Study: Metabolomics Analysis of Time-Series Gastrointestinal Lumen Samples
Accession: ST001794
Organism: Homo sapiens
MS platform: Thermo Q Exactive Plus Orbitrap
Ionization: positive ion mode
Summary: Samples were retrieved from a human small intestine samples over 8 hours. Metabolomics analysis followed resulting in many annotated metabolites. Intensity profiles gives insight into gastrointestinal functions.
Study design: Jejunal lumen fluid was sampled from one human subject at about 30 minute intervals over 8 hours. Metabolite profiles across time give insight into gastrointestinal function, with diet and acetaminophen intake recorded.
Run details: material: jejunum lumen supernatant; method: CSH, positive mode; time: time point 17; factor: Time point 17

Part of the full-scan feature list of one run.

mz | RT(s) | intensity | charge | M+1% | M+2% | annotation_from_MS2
488.3000 | 31 | 7.0e6 | 1 | 27 | 4 | C26H43NNaO6+
510.3559 | 31 | 2.7e6 | - | - | - |
969.5824 | 31 | 1.4e6 | 1 | 52 | 18 |
337.2538 | 31 | 8.4e5 | - | - | - |
171.1498 | 31 | 1.3e6 | 1 | 17 | - |
975.5938 | 31 | 1.1e6 | - | - | - |
358.2602 | 32 | 2.7e6 | 1 | 21 | - |
219.1752 | 32 | 1.7e6 | 1 | 21 | - |
233.1909 | 32 | 1.3e6 | 1 | 9 | - |
264.2334 | 32 | 1.2e6 | - | - | - |
470.2896 | 32 | 1.0e6 | 1 | 29 | - |
376.2709 | 32 | 1.0e6 | 1 | 23 | - |
493.3659 | 32 | 1.0e6 | 1 | 31 | - |
328.2497 | 33 | 4.0e6 | 1 | 19 | 2 |
316.2496 | 33 | 1.3e6 | 1 | 21 | - |
212.0210 | 33 | 5.7e6 | 1 | 9 | 8 |
228.1968 | 33 | 5.5e6 | 1 | 15 | - | C13H26NO2+
273.2548 | 33 | 2.4e6 | 1 | 14 | - |
534.3483 | 33 | 2.3e6 | 1 | 28 | - | C27H52NO7S+
322.2390 | 33 | 2.0e6 | 1 | 20 | - | C19H32NO3+
250.1789 | 33 | 8.3e5 | 1 | 11 | - |
466.3005 | 34 | 3.9e6 | 1 | 31 | - | C26H44NO4S+
501.3377 | 34 | 3.3e6 | 1 | 27 | - |
484.3111 | 34 | 1.8e6 | - | - | - | Taurolithocholic acid, C26H45NO5S [M+H]+
130.1598 | 34 | 1.2e6 | - | - | - | C8H20N+
141.0009 | 35 | 3.8e6 | - | - | - |
387.1815 | 36 | 2.7e6 | 1 | 29 | - |
404.2082 | 36 | 2.6e6 | 1 | 26 | - |
488.2789 | 36 | 1.2e6 | 1 | 44 | - |
481.3653 | 36 | 1.1e6 | 1 | 18 | - |
537.4280 | 36 | 8.6e5 | - | - | - |
432.3123 | 36 | 3.2e8 | 1 | 29 | 4 | C26H42NO4+
414.3016 | 36 | 2.4e8 | 1 | 27 | 4 | C26H40NO3+
899.6394 | 36 | 9.3e7 | 1 | 58 | 19 | C52H87N2O10+
467.3495 | 36 | 6.0e7 | 1 | 29 | 5 | C26H47N2O5+
472.3049 | 36 | 2.8e7 | 1 | 27 | 5 |
495.3810 | 36 | 2.2e7 | 1 | 31 | 5 |
494.3606 | 36 | 5.4e6 | - | - | - |
916.6665 | 36 | 3.1e6 | 1 | 60 | 19 | C52H90N3O10+
339.2695 | 36 | 1.9e6 | 1 | 22 | - |
